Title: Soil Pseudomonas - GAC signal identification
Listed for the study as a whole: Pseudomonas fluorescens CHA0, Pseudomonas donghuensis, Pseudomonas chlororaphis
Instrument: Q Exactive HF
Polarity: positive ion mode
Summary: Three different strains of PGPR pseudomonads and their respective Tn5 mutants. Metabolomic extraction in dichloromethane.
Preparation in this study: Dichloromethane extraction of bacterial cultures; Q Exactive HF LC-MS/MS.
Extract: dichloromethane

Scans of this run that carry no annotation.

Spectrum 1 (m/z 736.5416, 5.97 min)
{57.0705, 13}
{74.0970, 100}
{439.2025, 6}
{495.2652, 11}

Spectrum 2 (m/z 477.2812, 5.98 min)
{74.0970, 11}
{125.0571, 17}
{181.0863, 5}
{196.1695, 6}
{225.0535, 6}
{225.0742, 6}
{242.1176, 5}
{251.9695, 4}
{256.7158, 5}
{262.1170, 17}
{375.2136, 17}
{417.2596, 10}
{477.2811, 100}

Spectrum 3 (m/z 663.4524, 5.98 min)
{57.0705, 25}
{327.0775, 42}
{383.1400, 51}
{439.2026, 64}
{495.2650, 100}
{551.3278, 38}
{607.3897, 8}

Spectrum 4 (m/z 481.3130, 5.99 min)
{249.0655, 25}
{265.0609, 4}
{267.0760, 16}
{365.2662, 8}
{417.1592, 4}
{421.2919, 74}
{481.3132, 100}

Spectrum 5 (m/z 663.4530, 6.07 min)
{55.0280, 4}
{57.0705, 26}
{327.0773, 43}
{383.1397, 52}
{439.2023, 62}
{495.2646, 100}
{551.3273, 38}
{607.3903, 8}

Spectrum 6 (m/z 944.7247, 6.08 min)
{327.0774, 25}
{383.1401, 43}
{439.2025, 65}
{495.2650, 100}
{551.3274, 52}
{607.3901, 25}
{663.4531, 4}

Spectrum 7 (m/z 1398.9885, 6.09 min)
{303.3284, 6}
{327.0775, 12}
{339.0514, 4}
{383.1392, 30}
{439.2026, 57}
{495.2650, 100}
{551.3284, 58}
{607.3926, 53}
{663.4525, 45}

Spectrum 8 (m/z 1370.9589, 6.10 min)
{327.0778, 10}
{383.1397, 30}
{384.1418, 10}
{439.2025, 57}
{440.2061, 23}
{495.2650, 100}
{496.2692, 52}
{551.3281, 52}
{552.3313, 32}
{607.3897, 45}
{608.3937, 36}
{663.4530, 33}
{664.4566, 28}

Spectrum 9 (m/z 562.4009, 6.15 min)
{57.0705, 12}
{74.0969, 100}
{219.0518, 16}
{321.1248, 6}
{377.1866, 9}
{433.2493, 13}
{489.3112, 9}

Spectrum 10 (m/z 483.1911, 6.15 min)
{58.9650, 5}
{64.9757, 6}
{68.0922, 6}
{77.9475, 5}
{225.0698, 11}
{248.3136, 6}
{249.0658, 100}
{251.0811, 8}
{267.0756, 53}
{363.1135, 22}
{447.1698, 13}

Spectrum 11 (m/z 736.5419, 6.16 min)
{57.0705, 14}
{74.0969, 100}
{383.1401, 4}
{439.2026, 7}
{495.2650, 10}
{551.3278, 5}

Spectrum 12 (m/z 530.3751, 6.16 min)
{57.0705, 10}
{74.0969, 100}
{289.0981, 4}
{345.1607, 11}
{401.2231, 31}
{457.2837, 7}

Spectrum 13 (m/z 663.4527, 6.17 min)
{55.0281, 4}
{57.0705, 26}
{327.0775, 42}
{383.1400, 52}
{439.2025, 67}
{495.2649, 100}
{551.3275, 36}
{607.3904, 7}

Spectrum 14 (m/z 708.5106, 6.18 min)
{57.0705, 18}
{327.0774, 24}
{383.1400, 44}
{439.2026, 64}
{495.2651, 100}
{551.3275, 60}
{607.3901, 36}
{663.4520, 8}

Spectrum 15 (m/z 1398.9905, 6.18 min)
{327.0779, 11}
{383.1403, 31}
{384.1436, 12}
{439.2031, 68}
{440.2036, 28}
{495.2654, 100}
{496.2681, 53}
{551.3271, 45}
{552.3310, 29}
{607.3895, 42}
{608.3936, 32}
{663.4506, 29}
{664.4553, 26}
{986.2599, 4}
{1313.2618, 4}

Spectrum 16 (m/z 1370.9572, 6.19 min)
{327.0775, 13}
{383.1402, 30}
{384.1424, 9}
{439.2027, 51}
{440.2052, 24}
{495.2652, 100}
{496.2683, 54}
{551.3282, 49}
{552.3316, 32}
{607.3901, 44}
{608.3938, 35}
{663.4514, 25}
{664.4565, 27}

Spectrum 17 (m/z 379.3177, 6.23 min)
{83.0108, 27}
{83.0158, 4}
{89.0389, 5}
{95.1079, 4}
{231.1744, 4}
{303.3187, 17}
{335.0825, 4}
{379.3176, 100}

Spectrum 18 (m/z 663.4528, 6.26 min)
{57.0705, 24}
{327.0774, 41}
{383.1398, 50}
{439.2024, 66}
{495.2648, 100}
{551.3273, 35}
{607.3902, 7}

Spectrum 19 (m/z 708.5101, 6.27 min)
{57.0705, 17}
{327.0773, 23}
{383.1399, 42}
{439.2026, 64}
{495.2648, 100}
{551.3275, 55}
{607.3904, 34}
{663.4545, 8}

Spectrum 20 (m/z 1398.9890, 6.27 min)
{144.0727, 5}
{188.8232, 6}
{219.0477, 33}
{327.0782, 11}
{350.9065, 6}
{383.1414, 33}
{384.1432, 14}
{439.2011, 69}
{440.2048, 25}
{495.2646, 100}
{496.2686, 54}
{550.3046, 6}
{551.3254, 46}
{552.3323, 30}
{607.3903, 42}
{608.3914, 33}
{663.4509, 34}
{664.4531, 23}

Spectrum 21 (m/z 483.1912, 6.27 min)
{102.9068, 6}
{197.0945, 7}
{220.0014, 12}
{220.0274, 16}
{221.0692, 6}
{249.0652, 100}
{251.0797, 11}
{267.0757, 61}
{331.1034, 5}
{363.1109, 17}
{447.1680, 9}

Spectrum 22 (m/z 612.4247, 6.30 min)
{57.0705, 30}
{74.0969, 100}
{164.9194, 4}
{220.1436, 16}
{237.0896, 4}
{349.2162, 13}
{367.2238, 9}
{395.2948, 7}

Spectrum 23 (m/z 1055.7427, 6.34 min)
{393.2974, 26}
{685.4349, 100}

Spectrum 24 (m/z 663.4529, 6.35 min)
{57.0705, 25}
{327.0775, 44}
{383.1400, 52}
{439.2028, 69}
{495.2650, 100}
{551.3278, 40}
{607.3909, 10}

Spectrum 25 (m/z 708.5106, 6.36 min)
{57.0705, 19}
{327.0769, 28}
{383.1406, 44}
{439.2031, 64}
{495.2658, 100}
{551.3275, 60}
{607.3896, 32}
{663.4424, 8}

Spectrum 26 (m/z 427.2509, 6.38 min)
{81.0701, 7}
{97.8912, 5}
{99.9934, 4}
{197.0115, 26}
{198.9909, 23}
{213.0062, 36}
{214.9855, 51}
{225.0672, 7}
{229.0011, 100}
{230.9789, 10}
{232.9966, 30}
{247.0123, 36}
{248.9897, 10}
{265.0727, 23}
{279.0901, 11}
{281.0682, 23}
{295.0844, 9}
{297.0618, 24}
{315.0734, 7}
{427.2512, 68}

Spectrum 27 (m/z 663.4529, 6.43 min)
{55.0284, 4}
{57.0705, 29}
{220.1215, 7}
{303.3279, 5}
{327.0773, 48}
{383.1402, 54}
{439.2030, 70}
{495.2652, 100}
{551.3264, 46}
{607.3878, 9}
{663.4553, 5}

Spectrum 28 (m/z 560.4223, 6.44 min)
{57.0704, 15}
{74.0969, 100}
{263.0826, 6}
{319.1451, 14}
{375.2079, 35}
{431.2695, 13}
{487.3336, 5}

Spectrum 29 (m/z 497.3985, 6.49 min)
{57.0705, 100}
{203.0698, 26}
{219.1689, 9}
{287.1635, 19}
{301.1792, 15}
{385.2732, 100}
{441.3367, 21}
{482.3693, 12}

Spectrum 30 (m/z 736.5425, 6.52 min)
{57.0705, 15}
{74.0970, 100}
{383.1403, 5}
{439.2033, 6}
{495.2654, 11}
{551.3264, 6}

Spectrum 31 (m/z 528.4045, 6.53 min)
{57.0706, 22}
{69.0351, 4}
{74.0969, 100}
{225.0670, 8}
{237.0906, 8}
{286.1476, 4}
{329.8577, 4}
{349.2157, 15}
{353.2125, 21}
{367.2283, 10}
{368.2329, 22}
{472.3035, 5}

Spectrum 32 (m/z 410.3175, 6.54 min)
{56.0122, 6}
{57.0706, 22}
{69.0840, 6}
{283.1682, 22}
{303.3140, 9}
{334.7975, 7}
{339.2310, 100}
{354.2547, 54}
{395.2940, 79}
{410.3158, 30}

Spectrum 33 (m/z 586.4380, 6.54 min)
{57.0705, 17}
{74.0969, 100}
{152.8111, 5}
{169.0543, 4}
{198.2484, 5}
{225.0801, 7}
{289.0982, 9}
{345.1604, 17}
{401.2238, 32}
{457.2870, 27}
{513.3434, 5}

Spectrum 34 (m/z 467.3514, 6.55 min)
{57.0705, 5}
{225.0751, 4}
{285.1476, 34}
{299.1637, 9}
{327.2693, 4}
{369.2417, 100}
{369.2953, 4}
{383.2577, 27}
{467.3510, 12}

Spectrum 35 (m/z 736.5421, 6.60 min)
{57.0705, 14}
{74.0969, 100}
{383.1394, 5}
{439.2020, 7}
{495.2664, 10}
{551.3259, 5}
{607.3869, 4}

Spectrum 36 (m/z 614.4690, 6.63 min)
{57.0705, 18}
{74.0969, 100}
{303.3293, 5}
{317.1286, 5}
{373.1917, 16}
{429.2556, 27}
{485.3173, 42}
{541.3817, 13}

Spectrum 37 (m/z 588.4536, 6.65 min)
{57.0705, 12}
{74.0969, 100}
{291.1144, 9}
{347.1765, 18}
{403.2388, 46}
{459.3015, 15}
{515.3640, 5}

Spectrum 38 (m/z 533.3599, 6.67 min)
{71.9333, 4}
{74.0968, 11}
{81.9821, 4}
{221.2066, 4}
{223.7968, 7}
{325.2174, 13}
{533.3602, 100}

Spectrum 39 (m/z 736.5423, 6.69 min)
{57.0705, 16}
{74.0969, 100}
{383.1403, 5}
{439.2045, 7}
{495.2656, 11}
{551.3312, 6}

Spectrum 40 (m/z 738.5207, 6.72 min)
{57.0705, 19}
{74.0969, 100}
{367.1083, 10}
{423.1716, 17}
{479.2340, 26}
{535.2957, 36}
{591.3589, 27}
{647.4214, 48}
